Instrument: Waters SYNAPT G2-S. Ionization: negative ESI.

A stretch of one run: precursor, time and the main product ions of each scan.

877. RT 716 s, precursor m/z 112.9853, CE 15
61.9404|73.5 / 70.0753|94.1 / 95.9697|44.1
100.1271|85.3 / 105.0380|100.0

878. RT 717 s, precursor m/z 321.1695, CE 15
80.9647|20.3 / 157.9654|56.5 / 183.0123|24.6
197.1691|42.0 / 275.6992|21.7 / 276.0003|44.9
321.1686|100.0

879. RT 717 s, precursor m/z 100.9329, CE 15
99.9247|100.0

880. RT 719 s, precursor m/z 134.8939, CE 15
94.0300|100.0 / 134.8904|72.7

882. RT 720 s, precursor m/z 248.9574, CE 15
80.9873|31.2 / 86.0819|42.6 / 105.0481|45.9
122.0163|100.0 / 127.8419|26.2 / 137.0610|32.6
154.8406|26.2 / 162.0178|59.0 / 164.0274|27.9
167.1697|47.5 / 172.1001|67.2 / 192.8798|27.9
192.9378|50.8 / 194.2057|34.4 / 208.0359|29.5
220.9519|42.6 / 221.1193|29.5 / 245.8450|29.5

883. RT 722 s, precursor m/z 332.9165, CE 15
96.9589|57.1 / 112.9867|100.0 / 125.9933|34.9
143.0346|45.9 / 163.1092|98.4 / 171.0422|28.6
196.0630|85.7 / 196.9944|58.7 / 197.0397|38.1
225.0351|34.9 / 234.0806|52.4

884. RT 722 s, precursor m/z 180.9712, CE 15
77.9434|86.1 / 102.2339|100.0

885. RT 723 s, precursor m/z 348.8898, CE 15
96.9609|48.6 / 100.9338|33.3 / 112.9844|100.0
196.0166|22.2 / 215.0336|20.8 / 221.1178|27.8
251.0089|23.6 / 264.1240|30.6 / 270.1087|40.3
272.1280|25.0 / 340.0455|25.0

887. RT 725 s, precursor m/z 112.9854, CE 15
86.0596|95.9 / 88.0421|100.0 / 99.0256|36.6
99.9240|53.1 / 105.9620|40.8

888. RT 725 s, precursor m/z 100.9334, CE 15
76.9495|77.3 / 77.0543|72.7 / 97.1338|100.0
100.9337|78.7

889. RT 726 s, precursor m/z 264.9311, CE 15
109.9136|68.2 / 116.0498|100.0 / 136.0027|68.2
165.9796|63.6 / 233.9409|77.3 / 235.9435|77.3
236.9324|68.2

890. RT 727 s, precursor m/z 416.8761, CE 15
112.9840|100.0 / 132.0278|12.4 / 181.0476|13.7
250.9907|9.8 / 278.0891|11.1 / 313.1324|9.8
326.0562|12.4 / 352.0799|19.0 / 373.1246|17.7
376.9897|12.4

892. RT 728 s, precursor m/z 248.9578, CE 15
57.9867|55.1 / 83.8766|30.4 / 106.9301|76.8
112.9821|34.8 / 135.0416|37.7 / 143.9832|53.6
153.9851|100.0 / 162.1559|52.2 / 170.8532|47.8
175.8055|50.7 / 183.0083|39.1 / 189.8376|29.0
191.9508|33.3 / 210.8883|60.9 / 210.9305|62.3
212.7943|37.7 / 226.9240|37.7 / 231.2470|31.9

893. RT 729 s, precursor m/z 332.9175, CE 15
57.0747|49.0 / 101.9339|37.5 / 113.9887|47.5
116.9248|70.0 / 169.0424|100.0 / 265.1450|67.5
272.0386|62.5 / 302.9450|37.5

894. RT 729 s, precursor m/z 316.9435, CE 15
80.9646|82.6 / 112.9858|69.6 / 138.9125|100.0
168.0297|100.0 / 189.0345|82.6 / 203.8567|65.2
236.8388|100.0

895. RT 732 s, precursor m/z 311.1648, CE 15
116.9281|11.0 / 119.0485|10.4 / 183.0110|100.0
184.0100|10.1 / 184.0149|4.2 / 197.0244|11.5
199.0337|3.7 / 253.0858|4.3 / 272.0522|3.7
276.1965|3.8 / 281.1226|3.5 / 295.0252|3.8
311.1653|74.2

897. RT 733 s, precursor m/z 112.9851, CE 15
60.0296|77.1 / 69.0271|100.0 / 70.9951|64.6
95.9622|42.8 / 99.9261|54.3 / 105.0649|85.7
111.0433|42.8

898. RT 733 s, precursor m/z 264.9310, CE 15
99.9247|45.5 / 123.0104|63.7 / 149.0402|45.5
164.0320|100.0 / 165.9753|45.5 / 205.9365|69.7
241.7728|63.5

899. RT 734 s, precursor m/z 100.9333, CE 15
99.9242|100.0 / 100.9330|35.0

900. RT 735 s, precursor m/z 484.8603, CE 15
100.9308|8.1 / 112.9849|100.0 / 113.9859|8.6
117.1421|13.4 / 167.9885|10.0 / 180.9714|7.2
181.9908|22.4 / 203.0404|7.2 / 213.0377|7.2
233.0202|9.1 / 252.9359|10.0 / 329.7893|8.1
373.9762|7.6

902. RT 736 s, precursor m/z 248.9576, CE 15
56.9229|75.1 / 58.9943|67.6 / 79.0315|54.1
95.9518|94.6 / 100.0022|100.0 / 109.0551|100.0
121.0307|94.6 / 126.9802|94.2 / 129.9538|62.2
158.1758|59.5 / 165.1705|86.5 / 181.8597|89.2
184.0602|56.7 / 184.7944|91.9 / 198.1065|78.4
203.7952|62.2 / 230.7723|91.9 / 241.8265|94.6

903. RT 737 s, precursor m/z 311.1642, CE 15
79.9553|3.0 / 93.0330|2.4 / 95.0503|3.5
119.0495|3.6 / 171.0807|2.5 / 183.0107|78.5
184.0153|16.9 / 184.0308|2.7 / 185.0034|6.1
194.1071|3.3 / 197.0242|9.2 / 197.0305|7.0
225.0566|4.1 / 311.1646|100.0

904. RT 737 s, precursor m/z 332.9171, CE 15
112.9853|88.2 / 112.9884|96.8 / 143.0486|24.6
154.9762|39.1 / 167.0264|21.7 / 227.2027|100.0
229.1523|23.2 / 246.9982|29.0 / 249.1373|27.5
307.1205|23.2

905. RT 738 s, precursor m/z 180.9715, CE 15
83.0225|93.2 / 119.0523|100.0 / 140.9053|60.9
153.0033|75.3

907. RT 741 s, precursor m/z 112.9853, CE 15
51.9513|78.6 / 53.0555|67.9 / 60.0451|75.0
107.0732|100.0 / 107.9662|67.9

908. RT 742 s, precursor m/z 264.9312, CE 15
63.9982|23.9 / 93.9408|22.1 / 99.9239|44.5
115.8832|20.9 / 117.0577|100.0 / 145.0760|55.2
165.0517|22.4 / 165.9762|31.3 / 169.9719|22.4
178.0583|22.4 / 203.9984|46.3 / 208.0122|22.4
224.1729|32.8

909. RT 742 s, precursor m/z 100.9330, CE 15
99.9242|100.0 / 99.9279|23.3 / 100.9337|50.6

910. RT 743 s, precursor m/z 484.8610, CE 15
85.9462|31.7 / 112.9848|100.0 / 112.9889|25.0
180.9700|55.5 / 204.2621|26.4 / 214.0249|25.1
233.0215|30.4 / 238.8328|18.5 / 248.9602|76.6
264.0335|34.3 / 282.9954|63.4 / 349.0128|48.9
403.1502|33.0

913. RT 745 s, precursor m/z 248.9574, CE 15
112.9825|87.1 / 112.9867|43.2 / 136.8934|42.4
149.0338|48.5 / 206.0797|45.5 / 218.0823|100.0

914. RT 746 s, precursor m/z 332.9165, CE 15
70.9212|21.4 / 99.9274|21.4 / 112.9842|100.0
137.0956|20.2 / 176.9607|20.2 / 198.8343|16.9
205.1571|16.9 / 265.0435|16.9 / 265.1427|18.0
317.0442|18.0

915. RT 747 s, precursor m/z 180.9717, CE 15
83.0263|50.4 / 119.0482|100.0 / 147.0388|58.6

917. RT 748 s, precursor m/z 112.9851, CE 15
51.3864|27.3 / 52.2129|63.6 / 54.3428|37.9
54.9105|27.3 / 56.4067|100.0 / 61.1138|30.3
65.6014|24.1 / 67.3678|29.7 / 67.6658|28.6
78.6804|31.8 / 81.2389|36.4 / 81.8751|37.9
82.8094|45.5 / 88.7739|31.7 / 96.5459|62.1
99.9239|31.2 / 100.6345|43.9 / 110.2923|30.3

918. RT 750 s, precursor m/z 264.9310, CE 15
107.0444|28.8 / 116.9273|98.6 / 121.8771|21.9
138.0197|20.5 / 152.9979|19.2 / 165.9786|100.0
175.9544|45.2 / 221.1155|30.1 / 237.0578|37.0

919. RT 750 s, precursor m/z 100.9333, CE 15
99.9262|100.0 / 100.9268|95.4 / 100.9339|50.3

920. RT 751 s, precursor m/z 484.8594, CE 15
88.0090|8.7 / 100.0147|9.9 / 108.9295|6.7
112.9860|100.0 / 138.9998|15.2 / 206.9042|9.1
209.0749|9.9 / 246.0340|6.8 / 248.7849|6.4
269.0136|7.2 / 279.0800|6.8 / 283.1063|9.9
289.2489|11.0 / 304.9341|10.3 / 312.1686|7.6
358.0728|12.5

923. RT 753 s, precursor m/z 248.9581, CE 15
99.9276|55.6 / 112.9846|100.0 / 118.8983|55.6
193.0106|96.3 / 222.0670|55.6

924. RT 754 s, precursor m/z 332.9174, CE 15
108.9216|50.0 / 112.9856|100.0 / 123.0584|87.5
152.9313|59.4 / 170.0588|87.5 / 174.0318|90.6
181.0501|46.9 / 234.9679|50.0 / 264.2286|46.9
265.0417|75.0 / 315.0492|56.2

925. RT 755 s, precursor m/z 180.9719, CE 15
82.0395|100.0 / 99.9271|60.7 / 107.9550|67.9

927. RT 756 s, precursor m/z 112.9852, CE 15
53.9369|65.5 / 61.9288|51.7 / 63.0816|100.0
82.9038|51.7 / 90.9894|65.5

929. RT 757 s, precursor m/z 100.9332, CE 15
61.0808|28.8 / 98.3318|24.2 / 100.9325|100.0

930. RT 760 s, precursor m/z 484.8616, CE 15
85.0028|7.5 / 112.9852|100.0 / 113.0230|7.5
113.1497|14.5 / 176.9785|11.8 / 181.9883|16.0
198.8212|10.4 / 231.9945|13.2 / 232.9423|10.4
246.1631|20.2 / 264.9314|8.0 / 272.9800|11.8
304.0187|11.8 / 325.0910|8.0 / 326.0290|10.4
446.2613|12.7

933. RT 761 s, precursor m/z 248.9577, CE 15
137.1662|79.5 / 146.1603|60.8 / 149.0740|62.8
203.0314|39.8 / 207.0253|46.8 / 223.0650|40.4
223.0727|100.0

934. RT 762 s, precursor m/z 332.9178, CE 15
92.9214|40.2 / 112.9847|100.0 / 123.0411|48.8
167.8595|54.5 / 168.0315|54.5 / 184.0115|66.0
243.0992|48.8 / 266.0462|86.0 / 321.7108|66.0

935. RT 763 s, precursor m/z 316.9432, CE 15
143.1387|44.4 / 229.0535|42.2 / 275.9563|35.5
292.8649|100.0 / 301.0812|40.0

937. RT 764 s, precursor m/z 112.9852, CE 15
56.9197|100.0 / 64.0665|34.4 / 66.0150|31.7
81.0784|55.0 / 93.0976|73.3 / 99.9258|25.0

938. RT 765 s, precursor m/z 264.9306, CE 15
108.0235|62.0 / 119.0144|50.7 / 164.0344|38.0
198.8946|23.9 / 219.1346|100.0 / 223.0943|43.7
236.0876|25.3

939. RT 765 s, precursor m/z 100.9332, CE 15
83.9294|53.2 / 94.4358|44.5 / 100.9335|100.0

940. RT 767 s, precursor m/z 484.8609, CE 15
68.9961|76.2 / 112.8810|19.4 / 112.9851|100.0
114.9872|20.7 / 151.0021|50.3 / 161.1915|24.4
180.9721|27.1 / 222.0405|20.7 / 248.9579|27.1
333.1933|28.4 / 419.1963|28.4

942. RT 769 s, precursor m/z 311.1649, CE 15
119.0500|14.7 / 170.0058|3.8 / 183.0115|100.0
184.0137|14.7 / 185.0050|3.8 / 311.1653|89.5

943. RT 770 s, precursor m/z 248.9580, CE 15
125.9291|100.0 / 141.9612|58.6 / 160.9672|65.5
209.1525|55.2

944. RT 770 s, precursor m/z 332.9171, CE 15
102.9029|90.6 / 108.9351|35.8 / 112.9830|30.2
138.8872|66.0 / 215.9570|45.3 / 250.7545|100.0
289.3319|41.5 / 298.2489|37.7

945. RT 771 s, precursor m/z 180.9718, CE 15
58.2468|61.6 / 90.9438|57.7 / 119.0502|91.1
123.9355|69.2 / 144.7998|100.0

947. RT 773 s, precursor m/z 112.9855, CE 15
50.0631|58.2 / 51.0356|90.5 / 62.0786|66.5
67.0434|74.4 / 72.0557|51.7 / 78.0439|100.0
90.9864|54.9 / 93.1261|45.3 / 97.8696|73.3
103.0802|96.8

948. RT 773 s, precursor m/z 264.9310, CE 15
118.0418|100.0 / 124.0170|56.2 / 129.0184|100.0
165.9803|46.9 / 201.9564|53.1 / 205.9350|59.4
223.0949|96.9

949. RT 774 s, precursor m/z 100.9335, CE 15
83.9308|49.0 / 96.2582|100.0

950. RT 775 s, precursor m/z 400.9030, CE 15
69.0104|25.4 / 108.9239|25.4 / 112.9848|100.0
113.9858|23.8 / 114.9311|26.6 / 116.9263|23.8
136.8938|31.7 / 251.2821|42.8 / 308.1188|34.9
321.2024|73.0 / 356.0424|41.3

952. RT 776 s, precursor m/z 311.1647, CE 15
119.0502|18.3 / 120.0532|3.4 / 183.0102|100.0
184.0141|10.3 / 239.0683|4.5 / 311.1646|94.4

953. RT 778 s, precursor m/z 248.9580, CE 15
94.0411|57.7 / 154.0423|100.0 / 207.9327|73.1

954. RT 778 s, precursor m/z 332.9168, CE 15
112.9847|37.5 / 112.9894|61.1 / 114.9616|66.0
133.0677|40.4 / 154.0504|48.9 / 184.8558|100.0
217.9769|48.9 / 265.0406|36.2

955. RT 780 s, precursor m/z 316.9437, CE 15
112.9871|100.0 / 130.9351|20.8 / 166.0625|32.5
171.0553|46.8 / 221.0628|36.4

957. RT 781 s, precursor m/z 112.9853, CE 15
66.1078|24.3 / 66.8986|38.4 / 68.1349|32.9
70.5154|22.3 / 72.4487|21.4 / 91.8439|24.3
96.5913|27.1 / 98.5936|27.1 / 99.3835|100.0
99.4278|24.3 / 105.0169|41.4 / 105.1259|84.3
107.7935|38.5

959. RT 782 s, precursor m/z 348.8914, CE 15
96.9585|73.7 / 107.0486|63.1 / 112.9846|55.3
167.0283|73.7 / 183.0047|73.7 / 207.0962|73.7
249.1151|97.4 / 285.1134|100.0

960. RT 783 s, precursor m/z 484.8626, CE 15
112.9862|100.0 / 113.9884|7.0 / 136.8936|9.7
178.0502|10.6 / 180.9753|18.9 / 216.9443|14.1
250.0417|7.9 / 336.8407|7.9 / 351.2212|6.6
459.5133|8.4

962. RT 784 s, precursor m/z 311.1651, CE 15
79.9574|3.3 / 119.0503|11.8 / 183.0112|100.0
184.0126|9.2 / 185.0059|4.9 / 212.0494|3.4
290.6936|3.5 / 311.1653|85.4

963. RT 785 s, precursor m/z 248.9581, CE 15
92.0228|94.9 / 180.0148|56.4 / 182.1645|41.0
223.9325|100.0

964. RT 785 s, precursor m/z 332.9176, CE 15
112.9851|38.5 / 172.0853|84.6 / 223.0958|43.6
283.1511|100.0 / 330.0998|48.7

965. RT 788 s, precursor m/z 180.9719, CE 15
59.0864|38.0 / 116.9302|100.0 / 119.0486|30.0
137.1258|38.0

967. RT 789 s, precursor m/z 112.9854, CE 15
64.9803|45.5 / 77.9043|63.6 / 92.8581|45.5
103.8487|100.0

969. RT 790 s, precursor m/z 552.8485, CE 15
82.9509|4.6 / 108.9878|4.3 / 112.9850|100.0
113.1201|13.6 / 113.9885|13.9 / 129.9771|4.6
141.8451|7.1 / 191.0100|9.9 / 224.7741|7.1
235.0008|6.2 / 248.9579|35.0 / 275.9753|9.6
351.2405|5.3 / 395.8746|13.3 / 402.6984|5.0
470.2774|8.4 / 539.0058|9.0

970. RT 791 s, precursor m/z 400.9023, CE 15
112.9860|100.0 / 113.0963|11.6 / 139.0018|6.2
196.0226|12.0 / 247.9711|7.1 / 296.9968|13.3

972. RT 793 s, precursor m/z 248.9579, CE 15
50.9958|93.2 / 61.9151|42.2 / 61.9730|34.3
71.9491|50.7 / 80.0882|45.2 / 84.9358|39.7
92.0402|60.3 / 101.0792|34.3 / 110.1253|56.2
114.0647|61.6 / 115.0737|45.2 / 162.1545|37.0
186.9723|41.1 / 194.0966|53.4 / 215.0938|61.6
218.1828|52.1 / 218.7482|50.7 / 241.8821|100.0

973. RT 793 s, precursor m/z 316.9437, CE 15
112.9826|100.0 / 141.9205|45.9 / 158.0966|29.5
167.0306|45.9 / 168.8225|26.2 / 174.9805|73.8
176.0942|60.6 / 187.0410|39.3 / 199.8493|42.6
217.9325|26.2 / 227.0309|31.2 / 232.9417|93.5
245.0772|37.7 / 247.1086|32.8

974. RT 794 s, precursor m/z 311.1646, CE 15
119.0503|5.0 / 183.0114|97.1 / 184.0100|4.5
184.0166|8.2 / 185.0055|5.0 / 239.0793|3.3
311.1648|100.0

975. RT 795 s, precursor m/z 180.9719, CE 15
82.7785|65.2 / 83.0256|100.0
